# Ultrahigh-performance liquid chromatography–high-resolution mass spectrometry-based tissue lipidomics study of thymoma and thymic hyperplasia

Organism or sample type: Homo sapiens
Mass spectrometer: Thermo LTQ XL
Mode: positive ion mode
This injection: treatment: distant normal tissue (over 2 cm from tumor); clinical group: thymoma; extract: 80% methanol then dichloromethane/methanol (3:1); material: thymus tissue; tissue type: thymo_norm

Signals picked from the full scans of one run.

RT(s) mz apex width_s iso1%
143 772.612 3.2e4 8 35
143 136.061 8.1e3 16 -
143 125.070 5.7e3 50 -
145 692.483 7.9e3 8 41
146 186.148 4.8e3 98 -
149 932.580 5.0e3 17 56
150 728.586 3.1e4 8 31
150 196.154 6.1e3 44 -
150 818.514 4.7e3 18 -
151 126.054 1.1e4 164 -
152 174.160 8.1e4 8 -
152 113.107 5.2e4 11 -
152 670.465 5.6e3 16 46
153 112.075 6.8e3 103 -
153 158.117 5.9e3 84 -
156 684.560 3.5e4 7 29
156 420.358 7.7e3 10 25
157 174.160 8.3e4 24 -
157 139.122 1.5e4 203 -
157 109.075 7.8e3 43 -
157 240.180 7.7e3 46 -
158 788.542 5.4e4 10 30
158 117.138 4.4e4 269 -
158 324.216 2.6e4 44 -
158 110.059 1.7e4 286 -
158 141.138 6.0e3 19 -
158 527.418 4.9e3 8 37
159 196.822 4.9e3 6 -
160 151.061 7.2e3 24 -
162 640.534 3.1e4 8 29
162 516.424 1.9e4 10 18
162 240.268 1.6e4 8 -
162 283.299 6.2e3 8 -
162 241.252 5.8e3 9 -
162 123.091 5.3e3 55 -
165 464.371 9.6e3 15 29
166 567.544 2.1e4 9 24
166 834.582 9.8e3 23 49
167 757.554 5.6e3 7 -
168 382.285 9.0e3 8 19
168 756.550 5.6e3 11 -
168 381.277 4.9e3 8 -
169 596.507 2.4e4 9 30
172 187.126 5.7e3 103 -
173 800.578 2.7e4 12 41
173 475.355 9.5e3 10 29
174 796.545 4.9e3 15 59
175 312.326 4.6e4 8 14
175 355.367 4.1e4 8 15
176 623.642 7.4e3 8 50
177 514.366 5.9e3 9 26
178 115.122 4.9e4 267 -
178 798.562 3.4e4 12 41
178 552.481 2.1e4 8 24
178 304.299 8.0e3 15 22
179 383.399 5.5e4 12 15
179 830.551 5.6e3 26 -
180 196.825 6.2e3 21 -
182 818.589 5.3e4 20 37
183 684.200 7.5e3 227 -
183 474.392 6.0e3 10 45
184 878.645 8.4e3 24 54
185 508.455 1.6e4 9 21
187 820.593 5.3e3 21 -
188 240.180 7.8e3 42 -
189 174.160 7.9e4 27 -
191 670.466 8.3e4 10 28
192 642.434 3.1e4 9 30
192 184.180 6.7e3 48 -
194 464.429 1.4e4 9 20
195 468.475 5.8e3 10 33
196 145.169 6.9e4 85 -
196 125.107 2.6e4 270 5
197 111.091 4.6e4 82 -
197 698.497 2.6e4 9 37
197 774.525 7.0e3 10 44
198 196.820 5.9e3 16 -
200 536.501 3.0e4 22 28
202 776.577 1.9e4 12 -
203 488.392 2.3e4 8 22
204 434.374 2.9e4 11 22
204 433.366 8.9e3 10 -
204 420.403 7.3e3 9 -
204 448.434 5.0e3 9 30
205 415.355 1.5e4 9 20
205 777.580 7.8e3 11 32
206 150.112 7.2e3 29 -
206 196.822 5.2e3 23 -
209 141.113 1.5e4 91 -
210 113.107 5.5e4 73 -
210 196.154 6.4e3 31 -
213 462.392 2.9e4 8 19
214 417.335 1.4e4 8 14
216 774.525 1.1e4 9 39
216 842.587 5.3e3 16 40
217 612.160 6.1e3 14 46
217 184.073 5.5e3 67 -
221 802.519 7.7e3 14 42
221 536.486 4.8e3 10 -
222 552.194 4.9e3 9 -
225 123.055 4.4e4 71 -
225 556.527 2.1e4 10 25
225 144.101 1.6e4 216 -
226 116.106 1.5e4 270 -
229 114.091 9.8e3 144 -
229 134.986 7.6e3 70 -
230 784.581 6.9e3 11 40
232 113.107 5.7e4 65 -
232 268.299 5.5e3 22 -
235 113.070 5.7e3 25 -
240 668.543 5.2e3 18 47
241 726.528 1.7e4 8 39
243 776.578 5.0e4 11 35
244 174.160 8.1e4 20 -
244 798.561 1.6e4 19 51
244 530.345 1.5e4 135 -
245 358.367 2.6e4 176 -
246 196.818 5.8e3 23 -
250 448.390 8.4e4 8 19
250 111.091 4.2e4 144 -
251 492.439 6.7e4 8 18
251 447.381 1.7e4 7 -
253 816.572 2.6e4 11 34
254 132.101 8.6e4 7 -
254 196.819 6.4e3 9 -
255 504.439 5.8e4 8 22
255 453.332 5.7e3 8 38
259 784.580 6.5e3 15 58
259 431.335 4.8e3 9 -
261 158.117 5.0e3 10 -
264 528.533 5.2e4 7 25
264 513.494 1.9e4 9 -
264 196.819 7.1e3 6 -
265 513.519 1.2e4 13 -
265 128.127 6.6e3 9 -
266 554.548 9.8e3 8 36
266 196.821 9.0e3 13 -
267 512.473 1.2e4 6 32
267 824.576 9.2e3 12 44
267 196.823 6.5e3 5 -
267 512.567 5.3e3 7 40
267 818.588 4.7e3 26 -
268 512.490 2.5e4 12 34
268 512.425 5.2e3 7 -
268 273.493 4.8e3 19 -
269 827.596 9.8e3 8 -
269 796.544 4.9e3 9 -
271 798.561 1.2e4 9 38
276 196.823 5.8e3 4 -
277 145.169 7.5e4 12 -
277 578.526 7.1e3 7 39
277 804.551 7.0e3 10 39
277 742.535 5.7e3 8 45
279 429.404 7.5e4 105 15
280 758.530 1.6e4 10 43
281 174.160 8.2e4 38 -
281 698.497 5.8e4 8 30
282 171.149 4.4e4 326 -
282 670.465 2.7e4 7 32
282 100.111 2.3e4 269 -
283 782.529 6.6e3 9 58
284 496.506 7.1e3 8 26
284 725.169 5.1e3 15 -
286 385.345 1.5e4 7 20
288 121.122 8.0e4 13 -
288 726.528 1.6e4 9 44
288 724.836 7.1e3 12 18
288 196.818 5.5e3 3 -
289 143.154 1.2e4 30 -
289 710.159 7.1e3 10 75
290 145.169 8.0e4 18 -
290 780.551 2.8e4 9 50
290 854.565 5.6e3 9 55
290 804.609 5.6e3 8 42
292 437.344 1.8e4 62 -
292 150.112 6.5e3 50 -
292 709.825 6.3e3 12 -
293 548.517 4.4e4 8 31
293 774.561 1.6e4 10 -
293 464.371 5.0e3 70 -
294 113.107 4.7e4 6 -
296 826.593 1.9e4 20 -
296 184.169 1.4e4 80 -
300 686.553 6.8e3 9 37
301 776.577 1.6e4 17 40
301 758.530 9.6e3 13 46
301 678.504 9.4e3 10 42
302 574.532 1.8e4 10 39
303 1011.696 7.2e3 13 118
303 196.819 6.2e3 10 -
305 416.371 5.2e3 58 -
306 584.559 2.9e4 8 41
306 652.548 1.5e4 9 32
306 680.579 5.5e3 21 61
307 526.517 1.6e4 9 30
307 822.642 6.4e3 23 -
307 196.823 5.8e3 6 -
308 830.567 3.6e4 14 54
309 678.564 1.1e4 10 47
310 174.160 7.9e4 5 7
